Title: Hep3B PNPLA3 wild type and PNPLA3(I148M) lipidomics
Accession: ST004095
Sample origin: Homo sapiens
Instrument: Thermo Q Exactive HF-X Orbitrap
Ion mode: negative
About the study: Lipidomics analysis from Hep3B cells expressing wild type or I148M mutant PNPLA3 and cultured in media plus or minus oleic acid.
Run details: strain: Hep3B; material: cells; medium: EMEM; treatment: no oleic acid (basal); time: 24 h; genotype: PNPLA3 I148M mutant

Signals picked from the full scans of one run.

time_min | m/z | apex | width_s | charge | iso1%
11.47 | 848.545 | 3.0e5 | 9 | - | -
11.47 | 932.518 | 1.9e5 | 12 | - | -
11.47 | 325.184 | 1.3e5 | 22 | - | -
11.48 | 1587.143 | 3.0e5 | 11 | 1 | 56
11.48 | 425.400 | 1.7e5 | 7 | - | -
11.48 | 1612.148 | 1.4e5 | 6 | - | -
11.48 | 1299.776 | 8.9e4 | 5 | - | -
11.50 | 311.169 | 2.3e5 | 82 | - | -
11.51 | 720.110 | 8.0e4 | 7 | - | -
11.53 | 858.527 | 1.8e5 | 8 | 1 | 80
11.53 | 844.466 | 1.4e5 | 14 | - | -
11.53 | 1613.155 | 8.8e4 | 7 | - | -
11.53 | 207.144 | 6.8e4 | 5 | - | -
11.54 | 1472.069 | 3.8e5 | 8 | 1 | 96
11.54 | 815.563 | 2.2e5 | 13 | - | -
11.54 | 1507.060 | 1.7e5 | 9 | - | -
11.54 | 680.487 | 1.2e5 | 10 | - | -
11.54 | 714.149 | 9.1e4 | 4 | - | -
11.54 | 294.180 | 6.8e4 | 6 | - | -
11.56 | 411.384 | 1.3e5 | 41 | - | -
11.56 | 1430.020 | 1.2e5 | 4 | - | -
11.56 | 708.974 | 9.8e4 | 5 | - | -
11.56 | 746.578 | 9.6e4 | 5 | - | -
11.57 | 1456.035 | 2.0e5 | 7 | 1 | 99
11.57 | 850.485 | 1.3e5 | 13 | - | -
11.57 | 1526.106 | 1.2e5 | 10 | - | -
11.57 | 1567.073 | 8.7e4 | 8 | - | -
11.59 | 740.140 | 1.1e5 | 8 | - | -
11.59 | 344.979 | 6.5e4 | 7 | - | -
11.60 | 800.545 | 1.1e5 | 22 | - | -
11.60 | 1503.041 | 1.1e5 | 12 | - | -
11.60 | 1570.098 | 9.6e4 | 16 | - | -
11.60 | 900.499 | 8.9e4 | 10 | - | -
11.60 | 221.154 | 5.5e4 | 10 | - | -
11.62 | 740.893 | 1.7e5 | 9 | - | -
11.62 | 860.584 | 1.2e5 | 10 | - | -
11.62 | 1542.070 | 9.4e4 | 8 | - | -
11.62 | 810.951 | 7.7e4 | 6 | - | -
11.62 | 241.996 | 7.5e4 | 7 | - | -
11.62 | 407.169 | 7.1e4 | 5 | - | -
11.63 | 878.515 | 2.2e5 | 10 | 1 | 59
11.63 | 214.135 | 1.8e5 | 9 | - | -
11.63 | 734.686 | 1.7e5 | 6 | - | -
11.63 | 746.433 | 1.6e5 | 6 | - | -
11.63 | 890.589 | 1.5e5 | 11 | 1 | 81
11.63 | 723.498 | 1.0e5 | 8 | - | -
11.63 | 834.573 | 8.8e4 | 9 | - | -
11.63 | 735.675 | 8.6e4 | 6 | - | -
11.63 | 202.633 | 7.0e4 | 7 | - | -
11.63 | 219.878 | 5.5e4 | 9 | - | -
11.63 | 313.238 | 5.3e4 | 10 | - | -
11.65 | 1552.057 | 3.2e5 | 7 | 1 | 76
11.65 | 1482.054 | 2.8e5 | 7 | 1 | 104
11.65 | 870.482 | 2.1e5 | 10 | 1 | 57
11.65 | 731.623 | 1.7e5 | 17 | - | -
11.65 | 854.513 | 1.6e5 | 13 | - | -
11.65 | 1595.107 | 1.3e5 | 12 | - | -
11.65 | 1502.040 | 1.1e5 | 7 | - | -
11.65 | 938.470 | 7.3e4 | 3 | - | -
11.65 | 202.637 | 5.3e4 | 5 | - | -
11.66 | 1568.088 | 1.8e5 | 9 | 1 | 111
11.66 | 876.499 | 1.7e5 | 10 | 1 | 52
11.66 | 741.156 | 1.1e5 | 8 | - | -
11.66 | 1578.070 | 1.0e5 | 10 | - | -
11.66 | 1504.046 | 8.7e4 | 9 | - | -
11.66 | 1531.080 | 8.2e4 | 9 | - | -
11.66 | 302.832 | 8.0e4 | 34 | - | -
11.66 | 232.931 | 7.0e4 | 6 | - | -
11.67 | 864.577 | 3.1e5 | 15 | - | -
11.67 | 938.535 | 8.1e4 | 15 | - | -
11.69 | 778.637 | 1.0e5 | 52 | - | -
11.69 | 750.583 | 7.8e4 | 9 | - | -
11.69 | 220.877 | 7.6e4 | 5 | - | -
11.70 | 1594.101 | 1.5e5 | 14 | - | -
11.70 | 1460.069 | 7.5e4 | 14 | - | -
11.72 | 858.528 | 2.1e5 | 5 | - | -
11.72 | 1493.130 | 1.0e5 | 11 | 1 | 116
11.73 | 344.979 | 5.6e4 | 12 | - | -
11.75 | 734.534 | 1.5e5 | 10 | - | -
11.75 | 1517.144 | 1.4e5 | 8 | 1 | 81
11.75 | 799.544 | 1.3e5 | 10 | - | -
11.75 | 933.579 | 1.3e5 | 13 | 1 | 60
11.75 | 216.879 | 6.8e4 | 7 | - | -
11.76 | 1550.212 | 2.2e5 | 8 | 1 | 106
11.76 | 797.210 | 1.0e5 | 8 | - | -
11.77 | 1555.165 | 1.5e5 | 10 | 1 | 96
11.77 | 797.192 | 1.3e5 | 10 | - | -
11.77 | 1530.149 | 1.2e5 | 6 | - | -
11.77 | 798.694 | 1.1e5 | 6 | - | -
11.77 | 705.526 | 1.1e5 | 13 | - | -
11.77 | 798.001 | 7.6e4 | 6 | - | -
11.77 | 758.580 | 7.2e4 | 6 | - | -
11.79 | 1586.131 | 1.6e5 | 6 | - | -
11.79 | 881.603 | 1.1e5 | 10 | - | -
11.79 | 1588.140 | 9.9e4 | 10 | 1 | 106
11.81 | 738.587 | 3.3e5 | 11 | 1 | 34
11.81 | 904.608 | 1.5e5 | 13 | - | -
11.81 | 904.535 | 8.6e4 | 18 | - | -
11.81 | 868.600 | 7.2e4 | 7 | - | -
11.81 | 207.149 | 5.5e4 | 12 | - | -
11.82 | 1581.180 | 3.0e5 | 7 | 1 | 96
11.82 | 1543.164 | 2.8e5 | 10 | 1 | 92
11.82 | 825.549 | 2.0e5 | 18 | - | -
11.82 | 797.518 | 1.8e5 | 23 | 2 | 63
11.82 | 1612.151 | 1.8e5 | 10 | 1 | 83
11.82 | 927.562 | 1.3e5 | 10 | - | -
11.82 | 787.571 | 1.1e5 | 9 | - | -
11.82 | 207.144 | 6.9e4 | 15 | - | -
11.82 | 1637.154 | 6.5e4 | 8 | 1 | 135
11.83 | 1574.132 | 2.6e5 | 13 | - | -
11.83 | 958.533 | 1.3e5 | 10 | - | -
11.83 | 790.629 | 1.2e5 | 6 | 3 | 81
11.83 | 495.479 | 9.1e4 | 41 | - | -
11.83 | 829.016 | 8.2e4 | 11 | - | -
11.85 | 1537.115 | 1.9e5 | 17 | - | -
11.85 | 676.493 | 1.4e5 | 6 | - | -
11.85 | 583.514 | 1.4e5 | 7 | - | -
11.85 | 905.612 | 1.1e5 | 15 | - | -
11.85 | 770.567 | 9.8e4 | 20 | - | -
11.85 | 1598.134 | 9.1e4 | 12 | - | -
11.85 | 1611.143 | 8.3e4 | 11 | - | -
11.85 | 302.827 | 7.9e4 | 11 | - | -
11.85 | 828.140 | 7.5e4 | 11 | - | -
11.85 | 280.983 | 5.4e4 | 7 | - | -
11.86 | 824.545 | 3.3e5 | 18 | - | -
11.86 | 899.566 | 2.8e5 | 9 | 1 | 59
11.86 | 650.498 | 1.4e5 | 8 | - | -
11.86 | 1563.133 | 1.3e5 | 18 | - | -
11.86 | 926.536 | 1.2e5 | 15 | - | -
11.86 | 732.544 | 9.6e4 | 17 | - | -
11.86 | 921.568 | 9.4e4 | 11 | - | -
11.86 | 527.468 | 6.0e4 | 10 | - | -
11.88 | 964.552 | 1.0e5 | 32 | - | -
11.88 | 790.153 | 9.6e4 | 15 | - | -
11.89 | 582.510 | 3.7e5 | 8 | - | -
11.89 | 1575.135 | 2.6e5 | 15 | 1 | 43
11.89 | 1536.109 | 2.5e5 | 17 | - | -
11.89 | 790.647 | 1.9e5 | 12 | - | -
11.89 | 920.518 | 1.2e5 | 12 | - | -
11.91 | 810.566 | 1.6e5 | 15 | - | -
11.91 | 760.549 | 1.1e5 | 25 | - | -
11.91 | 790.985 | 7.7e4 | 7 | - | -
11.91 | 749.573 | 5.3e4 | 6 | - | -
11.92 | 794.571 | 2.7e5 | 16 | - | -
11.92 | 708.546 | 2.3e5 | 9 | - | -
11.92 | 1100.272 | 2.1e5 | 6 | 1 | 108
11.92 | 920.565 | 1.5e5 | 15 | - | -
11.92 | 1600.147 | 1.5e5 | 16 | 1 | 103
11.92 | 1487.087 | 9.7e4 | 18 | - | -
11.92 | 239.060 | 9.1e4 | 4 | - | -
11.92 | 853.628 | 7.4e4 | 8 | - | -
11.94 | 1099.272 | 1.8e5 | 9 | - | -
11.94 | 249.978 | 1.5e5 | 42 | - | -
11.94 | 1538.116 | 1.2e5 | 19 | - | -
11.94 | 740.447 | 1.1e5 | 5 | - | -
11.94 | 863.600 | 6.2e4 | 10 | - | -
11.94 | 818.545 | 6.0e4 | 10 | - | -
11.95 | 884.564 | 3.3e5 | 19 | - | -
11.95 | 756.555 | 1.8e5 | 20 | - | -
11.95 | 1562.129 | 1.3e5 | 12 | - | -
11.95 | 223.028 | 9.9e4 | 10 | - | -
11.95 | 485.000 | 7.6e4 | 16 | - | -
11.96 | 849.550 | 3.1e5 | 15 | - | -
11.96 | 922.579 | 2.6e5 | 23 | 1 | 61
11.96 | 214.486 | 1.9e5 | 34 | - | -
11.96 | 1554.060 | 6.7e4 | 10 | - | -
11.98 | 1510.084 | 2.4e5 | 6 | 1 | 76
11.98 | 900.499 | 1.7e5 | 8 | - | -
11.98 | 1486.084 | 1.3e5 | 14 | - | -
11.98 | 770.721 | 1.3e5 | 7 | - | -
11.98 | 758.402 | 1.1e5 | 6 | - | -
11.98 | 219.878 | 6.9e4 | 10 | - | -
11.98 | 227.092 | 5.9e4 | 9 | - | -
11.99 | 1549.111 | 1.7e5 | 17 | 1 | 102
11.99 | 937.581 | 1.5e5 | 6 | 1 | 55
11.99 | 870.482 | 1.2e5 | 9 | - | -
11.99 | 1517.131 | 1.1e5 | 8 | - | -
11.99 | 1506.053 | 1.1e5 | 9 | 1 | 119
11.99 | 757.559 | 9.0e4 | 16 | - | -
11.99 | 795.578 | 8.9e4 | 10 | - | -
11.99 | 233.930 | 5.8e4 | 30 | - | -
12.01 | 955.553 | 2.6e5 | 7 | 1 | 66
12.01 | 1530.054 | 1.8e5 | 7 | 1 | 110
12.01 | 764.914 | 1.4e5 | 7 | - | -
12.01 | 770.495 | 1.3e5 | 12 | 1 | 63
12.01 | 811.577 | 1.3e5 | 33 | - | -
12.01 | 481.463 | 1.2e5 | 60 | - | -
12.01 | 1556.072 | 1.0e5 | 7 | 1 | 49
12.01 | 1656.109 | 9.1e4 | 6 | - | -
12.01 | 1519.138 | 6.9e4 | 10 | - | -
12.02 | 473.283 | 1.5e5 | 25 | - | -
12.02 | 894.482 | 1.4e5 | 11 | 1 | 76
12.02 | 1653.094 | 1.3e5 | 4 | 1 | 91
12.02 | 798.533 | 1.2e5 | 4 | - | -
12.02 | 837.587 | 1.0e5 | 27 | - | -
12.02 | 878.513 | 8.3e4 | 15 | 1 | 84
12.02 | 1522.088 | 6.8e4 | 7 | - | -
12.02 | 850.499 | 6.1e4 | 9 | - | -
12.02 | 329.233 | 4.7e4 | 10 | - | -
12.04 | 481.332 | 1.5e5 | 33 | - | -
